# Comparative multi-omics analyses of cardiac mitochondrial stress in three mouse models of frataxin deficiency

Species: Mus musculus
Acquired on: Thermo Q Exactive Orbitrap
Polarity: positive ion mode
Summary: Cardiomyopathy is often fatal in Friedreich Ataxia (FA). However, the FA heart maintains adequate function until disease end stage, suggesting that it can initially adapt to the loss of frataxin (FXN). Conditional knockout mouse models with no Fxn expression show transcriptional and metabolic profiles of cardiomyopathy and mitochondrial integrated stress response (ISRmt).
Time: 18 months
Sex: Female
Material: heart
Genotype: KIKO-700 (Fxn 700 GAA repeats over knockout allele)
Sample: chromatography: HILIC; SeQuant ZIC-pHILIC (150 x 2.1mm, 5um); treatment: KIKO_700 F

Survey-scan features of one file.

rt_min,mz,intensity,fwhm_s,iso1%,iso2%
9.03,122.076,2.7e6,11,-,-
9.03,122.085,2.6e6,16,-,-
9.03,261.076,2.6e6,23,-,-
9.03,341.123,1.6e6,21,12,-
9.03,122.074,6.9e5,15,21,-
9.05,123.084,1.9e7,17,15,1
9.05,204.072,2.1e6,23,11,17
9.05,265.124,1.2e6,21,14,13
9.07,122.081,4.0e8,17,0,1
9.07,104.071,1.0e7,17,5,-
9.07,325.146,5.9e5,22,27,-
9.09,220.049,1.4e6,23,11,-
9.09,226.054,8.7e5,30,13,-
9.09,273.123,5.2e5,15,-,-
9.09,86.096,4.8e5,6,-,-
9.09,95.060,4.8e5,123,-,-
9.11,212.095,6.0e6,14,8,5
9.11,357.213,5.0e6,15,16,3
9.11,122.077,3.1e6,11,-,-
9.11,122.077,2.2e6,10,-,-
9.11,251.141,2.0e6,12,12,-
9.11,333.169,1.7e6,12,12,-
9.11,123.078,1.6e6,16,-,-
9.11,250.144,5.7e5,12,-,-
9.11,105.042,4.9e5,51,-,-
9.11,281.102,4.3e5,20,9,-
9.14,170.092,2.4e6,5,-,-
9.14,118.086,2.3e6,10,-,-
9.14,144.063,5.1e5,15,-,-
9.14,317.079,4.7e5,23,-,-
9.16,136.062,2.0e6,89,-,-
9.18,114.066,5.0e6,23,-,-
9.18,242.031,6.4e5,22,14,-
9.18,146.165,5.2e5,45,-,-
9.18,195.032,4.3e5,27,8,-
9.18,139.018,4.3e5,30,-,-
9.20,161.092,1.3e6,6,-,-
9.22,171.113,3.9e5,46,-,-
9.24,144.066,4.9e5,13,-,-
9.26,118.086,2.9e6,33,6,-
9.26,86.096,1.2e6,18,5,-
9.26,175.108,6.4e5,14,6,-
9.28,247.167,5.6e5,51,-,-
9.34,83.060,3.0e6,6,-,-
9.37,126.103,3.7e6,23,7,-
9.37,194.102,7.1e5,13,8,-
9.39,176.128,2.9e6,13,9,-
9.41,123.055,1.9e6,33,-,-
9.41,284.134,6.8e5,14,12,-
9.43,106.086,3.1e6,6,-,-
9.54,132.102,5.8e5,536,-,-
9.56,106.086,4.6e6,14,4,-
9.56,252.144,4.1e5,16,11,-
9.58,83.060,2.9e6,16,-,-
9.63,166.054,5.3e5,10,-,-
9.65,262.129,5.5e6,12,-,-
9.65,197.059,5.5e5,12,5,4
9.67,198.089,9.0e5,12,7,-
9.71,786.165,5.6e5,14,32,9
9.71,276.192,3.9e5,11,14,-
9.75,176.041,3.8e5,6,-,-
9.78,280.092,1.6e6,7,12,-
9.80,285.128,1.5e6,28,8,-
9.80,416.197,7.6e5,27,-,-
9.82,83.060,4.1e6,14,-,-
9.82,123.055,1.9e6,21,-,-
9.82,678.337,4.5e5,24,-,-
9.84,258.110,2.4e7,15,9,1
9.84,132.059,4.3e5,9,-,-
9.86,90.055,3.7e6,9,-,-
9.88,389.179,2.7e6,13,12,-
9.88,132.069,2.1e6,16,-,-
9.88,136.048,1.1e6,29,-,-
9.88,520.249,3.9e5,12,-,-
9.90,132.071,6.0e6,7,-,-
9.90,132.067,1.3e6,6,-,-
9.94,132.077,7.9e8,22,0,-
9.94,133.080,3.4e7,22,2,-
9.94,133.074,8.1e6,12,5,-
9.94,154.059,3.7e6,30,5,-
9.94,115.050,4.7e5,18,-,-
9.94,271.071,4.1e5,23,-,-
9.94,72.055,4.0e5,22,-,-
9.96,263.146,1.0e8,18,9,1
9.96,264.143,1.9e6,18,-,-
9.96,656.355,1.6e6,18,-,-
9.96,394.216,1.0e6,17,16,-
9.96,253.061,4.7e5,21,-,-
9.98,525.285,1.0e7,18,19,4
9.98,132.082,6.5e6,19,-,-
9.98,132.085,1.5e6,18,-,-
9.98,787.424,1.2e6,18,35,-
9.98,132.086,1.0e6,19,-,-
9.98,852.960,5.1e5,10,58,-
10.00,134.081,3.0e6,22,7,-
10.00,136.062,1.9e6,44,-,-
10.00,918.494,5.9e5,14,-,-
10.00,263.158,4.8e5,19,-,-
10.00,87.079,3.9e5,17,-,-
10.02,132.072,5.3e6,12,-,-
10.02,83.060,4.0e6,4,-,-
10.02,657.357,4.8e5,16,-,-
10.04,90.055,1.4e7,8,-,-
10.04,120.066,4.3e6,4,-,-
10.08,186.106,1.5e6,18,9,8
10.10,230.096,5.6e6,18,10,5
10.10,361.165,1.9e6,18,14,4
10.12,114.066,5.4e7,24,5,-
10.12,120.066,6.8e6,13,5,-
10.12,83.060,4.3e6,21,-,-
10.16,90.055,2.6e7,16,3,1
10.16,156.077,1.1e7,11,-,-
10.16,132.073,2.4e6,6,-,-
10.16,115.063,6.7e5,40,-,-
10.16,245.107,5.7e5,18,10,-
10.16,102.055,5.1e5,17,-,-
10.18,262.129,4.2e7,11,11,1
10.18,131.082,8.3e5,16,-,-
10.18,343.164,5.1e5,32,18,-
10.20,115.070,2.0e6,10,3,-
10.22,252.078,5.7e5,9,-,-
10.22,247.167,5.0e5,24,16,-
10.24,247.058,2.6e6,10,6,-
10.24,118.086,1.6e6,11,7,-
10.24,269.040,9.7e5,7,7,-
10.24,178.059,6.7e5,6,-,-
10.26,156.077,1.6e7,9,6,-
10.28,146.092,1.1e6,12,-,-
10.30,110.027,2.8e6,7,3,8
10.30,215.070,5.2e5,7,-,-
10.32,167.048,6.3e6,4,-,-
10.32,143.048,2.6e6,4,-,-
10.32,130.050,2.1e6,4,-,-
10.32,773.078,5.1e5,5,-,-
10.32,523.049,4.0e5,29,-,-
10.34,248.113,2.4e7,10,10,1
10.34,133.080,2.5e6,5,-,-
10.34,128.026,9.5e5,4,-,-
10.34,108.011,8.2e5,4,-,-
10.36,235.042,3.9e5,12,-,-
10.38,136.062,1.9e6,18,-,-
10.40,84.044,1.4e6,5,-,-
10.40,148.004,1.1e6,25,-,-
10.42,167.049,4.2e7,7,-,-
10.42,126.017,3.4e6,8,-,-
10.42,126.016,1.5e6,12,-,-
10.42,145.044,9.5e5,16,-,-
10.44,147.070,1.6e6,6,-,-
10.44,126.030,1.0e6,13,19,-
10.44,147.068,6.6e5,18,-,-
10.44,126.013,6.1e5,15,-,-
10.44,878.107,5.2e5,12,-,-
10.44,768.123,4.8e5,12,51,11
10.44,126.038,4.3e5,13,-,-
10.44,893.138,4.3e5,13,-,-
10.44,251.023,4.2e5,16,-,-
10.44,398.033,4.1e5,21,-,-
10.46,626.081,8.3e6,13,18,24
10.46,83.060,4.1e6,15,-,-
10.46,751.095,1.6e6,13,20,38
10.46,643.107,7.2e5,13,-,-
10.46,130.044,5.8e5,14,-,-
10.48,126.022,5.5e8,16,0,5
10.48,251.037,5.4e7,14,4,9
10.48,167.049,4.3e7,11,5,5
10.48,143.049,2.0e7,16,2,-
10.48,501.066,1.4e7,13,11,17
10.48,127.025,1.3e7,16,-,-
10.48,376.051,1.2e7,13,6,13
10.48,127.021,4.2e6,16,-,-
10.48,518.093,3.8e6,13,12,17
10.48,108.011,2.3e6,6,-,-
10.48,393.078,1.5e6,13,11,12
10.48,147.084,1.0e6,17,-,-
10.48,252.035,4.4e5,13,-,-
10.48,80.964,4.3e5,12,-,-
10.50,876.110,1.3e6,14,-,-
10.50,130.055,9.6e5,14,-,-
10.50,130.045,8.1e5,14,-,-
10.50,899.162,4.2e5,8,-,-
10.52,147.076,3.6e8,18,6,1
10.52,171.076,9.9e6,9,9,-
10.52,90.055,3.1e6,16,-,-
10.52,84.044,3.1e6,9,5,-
10.52,148.073,2.5e6,18,-,-
10.52,647.135,2.5e6,14,22,23
10.52,127.019,1.9e6,15,-,-
10.52,101.071,1.8e6,17,-,-
10.52,772.150,1.2e6,14,-,-
10.52,897.165,9.5e5,13,-,-
10.52,114.091,9.4e5,144,-,-
10.52,774.147,3.7e5,13,16,-
10.54,130.050,1.1e8,18,5,-
10.54,397.106,6.3e5,13,13,-
10.56,522.121,5.9e6,14,16,13
10.56,384.089,7.6e5,13,-,-
10.58,272.091,1.3e6,14,-,-
10.58,126.005,4.8e5,14,-,-
10.58,126.035,3.9e5,14,-,-
10.58,147.056,3.8e5,5,-,-
10.60,131.047,4.0e5,14,-,-
10.62,84.044,2.6e6,8,-,-
10.62,371.316,1.3e6,129,28,-
10.62,158.154,7.1e5,533,-,-
10.62,129.066,4.0e5,122,-,-
10.64,104.071,2.2e6,30,6,-
10.64,171.149,1.7e6,158,14,-
10.64,293.146,1.1e6,13,11,-
10.64,391.284,4.7e5,101,-,-
10.66,124.087,3.7e5,52,-,-
10.72,169.058,5.3e5,10,-,-
10.74,168.044,1.1e6,16,-,-
10.74,198.124,4.7e5,14,-,-
10.76,76.039,5.2e6,5,-,-
10.76,309.129,2.4e6,16,13,-
10.76,131.053,1.9e6,7,-,-
10.76,220.118,7.1e5,12,11,-
10.76,73.789,5.9e5,6,-,-
10.76,789.131,5.6e5,11,32,12
10.78,81.045,1.2e6,26,-,-
10.78,95.060,4.7e5,187,-,-
10.82,664.117,1.7e7,12,27,6
10.82,73.789,7.5e5,7,-,-
10.82,194.085,7.2e5,16,11,-
10.84,212.095,1.5e7,16,8,4
10.84,133.061,9.4e6,12,4,1
10.84,123.055,7.9e6,21,6,-
10.84,332.562,2.9e6,9,21,-
10.84,117.066,1.5e6,15,-,-
10.84,161.128,4.0e5,15,-,-
10.84,542.069,3.9e5,11,13,-
10.86,76.039,1.2e7,9,2,-
10.86,198.089,9.4e5,16,7,-
10.86,686.099,6.5e5,11,25,-
10.88,118.061,4.4e6,13,3,-
10.88,266.123,5.2e5,16,13,-
10.88,338.156,3.8e5,12,16,-
10.90,227.114,4.7e6,10,10,-
10.90,83.060,3.6e6,7,-,-
10.90,118.086,1.8e6,17,-,-
10.92,76.039,1.2e7,7,-,-
10.92,216.063,2.4e6,11,6,-
10.94,399.145,3.5e6,11,19,4
10.96,426.048,1.0e6,7,13,-
10.98,261.145,1.3e7,11,11,1
10.98,83.060,4.0e6,10,-,-
10.98,106.050,2.8e6,15,3,-
10.98,118.086,1.9e6,10,-,-
11.00,559.159,1.8e6,10,22,5
11.00,370.052,1.1e6,21,12,-
11.00,177.100,4.6e5,16,-,-
11.02,176.103,3.9e7,16,7,1
11.02,159.077,1.1e7,16,7,1
11.02,200.103,4.5e5,16,13,-
11.04,113.071,7.0e5,17,7,-
11.06,666.132,5.0e6,16,26,6
11.06,83.060,4.5e6,5,-,-
11.06,348.048,6.6e5,14,-,-
11.06,136.097,6.4e5,16,-,-
11.06,148.080,5.1e5,13,-,-
11.10,348.070,1.1e8,14,11,2
11.10,695.134,5.0e6,12,24,5
11.12,118.086,1.3e6,5,-,-
11.12,260.135,6.5e5,18,-,-
11.12,184.067,5.7e5,15,-,-
11.14,136.062,4.6e6,79,7,-
11.14,531.137,3.3e6,12,17,4
11.16,348.088,4.7e5,14,-,-
11.18,184.073,8.5e7,12,5,1
11.18,106.050,1.0e6,6,-,-
11.20,288.075,9.5e5,15,9,7
11.20,270.064,7.0e5,15,10,-
11.20,367.139,7.0e5,11,14,-
11.20,379.128,5.4e5,13,15,-
11.22,136.097,1.1e6,5,-,-
11.22,262.051,1.0e6,15,5,4
11.24,83.060,4.3e6,13,-,-
11.24,81.045,9.8e5,18,-,-
11.27,655.154,8.8e5,13,28,7
11.29,308.091,5.6e7,15,10,4
11.29,245.113,1.9e6,12,11,-
11.29,171.149,1.3e6,17,-,-
11.29,179.049,5.4e5,13,-,-
11.29,491.157,5.1e5,10,16,-
11.31,118.086,2.5e6,10,-,-
11.31,615.175,1.1e6,11,26,8
11.33,132.077,6.3e7,5,4,-
11.33,162.113,1.9e7,5,-,-
11.33,122.081,1.3e7,114,-,-
11.33,204.123,8.9e6,5,-,-
11.33,147.077,7.6e6,37,5,1
11.33,126.022,6.3e6,5,-,-
11.33,229.155,5.9e6,5,-,-
11.33,148.060,5.4e6,4,-,-
11.33,83.060,4.1e6,18,-,-
11.33,160.133,2.7e6,5,-,-
11.33,104.107,1.1e6,5,-,-
11.33,167.049,6.7e5,5,-,-
11.33,133.074,6.0e5,5,-,-
11.33,258.110,5.0e5,5,-,-
11.33,326.108,4.7e5,13,13,-
11.39,136.097,1.2e6,10,-,-
11.41,102.055,2.1e6,5,-,-
11.41,84.044,1.4e6,6,-,-
11.43,330.073,6.5e6,11,10,4
11.43,156.077,2.1e6,20,7,-
11.43,346.047,4.5e5,11,11,-
11.45,171.113,6.8e5,382,-,-
11.47,118.086,1.7e6,9,-,-
11.47,148.068,5.8e5,12,-,-
11.49,171.076,2.9e6,15,7,-
11.49,149.058,7.3e5,13,-,-
11.49,295.114,7.2e5,12,-,-
11.49,333.061,5.7e5,13,13,-
11.49,317.083,4.6e5,13,-,-
11.51,148.060,2.0e8,15,6,1
11.51,130.050,2.6e7,15,5,1
11.51,102.055,3.0e6,11,4,-
11.51,84.044,2.1e6,9,4,-
11.51,192.024,7.3e5,13,3,-
11.51,194.085,4.3e5,74,-,-
11.53,212.095,6.0e6,30,-,-
11.55,137.071,6.6e5,13,-,-
11.59,171.149,1.4e6,138,-,-
11.59,768.123,1.1e6,15,29,11
11.59,81.045,9.3e5,284,-,-
11.59,268.104,7.5e5,245,-,-
11.59,288.075,6.0e5,13,15,-
11.61,134.045,4.1e6,4,-,-
11.61,213.099,4.1e5,28,-,-
11.63,511.097,6.5e5,14,16,-
11.65,489.115,4.0e6,14,14,3
11.65,231.098,2.1e6,15,10,-
11.65,162.076,9.3e5,14,6,-
11.65,116.034,7.2e5,5,-,-
11.74,134.045,2.3e7,13,4,1
11.74,156.077,1.7e6,16,-,-
11.74,88.039,1.6e6,13,4,-
11.74,116.034,1.5e6,10,4,-
11.74,157.061,5.4e5,13,6,-
11.76,83.060,3.0e6,27,-,-
11.76,137.071,1.1e6,52,-,-
11.78,206.152,1.2e6,20,21,-
11.78,276.119,5.4e5,11,11,-
11.80,178.009,8.4e5,16,5,-
11.80,305.029,5.6e5,13,9,-
11.84,234.077,5.1e5,30,9,-
11.86,249.064,7.8e5,16,-,-
11.90,233.150,1.2e6,8,10,-
11.97,384.115,5.0e6,10,14,2
11.97,310.113,1.3e6,14,13,3
11.99,262.103,4.2e5,13,11,-
11.99,252.073,4.0e5,10,-,-
12.03,242.079,4.5e5,10,10,-
12.03,367.017,4.2e5,14,-,-
12.05,173.021,1.1e7,13,3,1
12.05,142.027,5.2e6,13,2,1
12.05,140.011,1.8e6,13,2,2
12.05,345.035,1.7e6,11,7,3
12.05,195.003,1.7e6,14,3,-
12.05,98.984,9.2e5,13,-,-
12.05,314.040,8.9e5,11,8,-
12.05,190.048,8.0e5,13,3,-
12.07,214.048,3.7e5,13,-,-
12.09,560.079,1.6e6,13,17,4
12.14,83.060,2.7e6,8,-,-
12.20,353.062,3.8e5,13,-,-
12.26,212.043,1.2e7,13,4,-
12.26,423.079,5.8e5,10,8,-
12.26,234.025,4.7e5,13,-,-
12.26,325.043,3.8e5,14,11,-
12.31,257.090,1.3e6,24,6,-
12.35,428.037,2.5e6,23,10,3
12.37,241.049,1.2e6,14,6,4
12.37,245.042,6.1e5,14,7,-
12.41,608.089,7.0e5,14,21,6
12.48,447.068,9.1e5,13,12,3
12.50,242.642,6.4e5,15,26,-
12.50,697.102,5.9e5,10,22,-
12.52,349.054,1.0e7,13,11,2
12.52,204.087,2.6e6,7,9,1
12.52,371.036,9.2e5,15,9,-
12.52,186.076,8.1e5,7,7,-
12.52,138.055,5.7e5,10,8,-
12.54,137.046,4.3e6,14,5,-
12.56,300.084,5.0e5,11,11,-
12.56,324.059,4.3e5,23,11,-
12.58,205.118,9.8e5,13,9,-
12.62,416.861,5.3e5,15,7,-
12.71,438.843,4.0e5,19,6,-
12.73,83.060,2.3e6,13,-,-
12.79,291.130,5.4e5,13,11,-
12.84,175.144,4.2e5,20,9,-
13.03,142.948,3.8e5,67,-,-
13.16,122.081,4.8e6,29,-,-
13.16,123.055,2.9e6,22,-,-
13.16,136.062,2.4e6,6,-,-
13.19,203.151,1.6e6,22,-,-
13.27,386.047,6.6e5,17,10,-
13.29,364.065,3.4e6,14,10,2
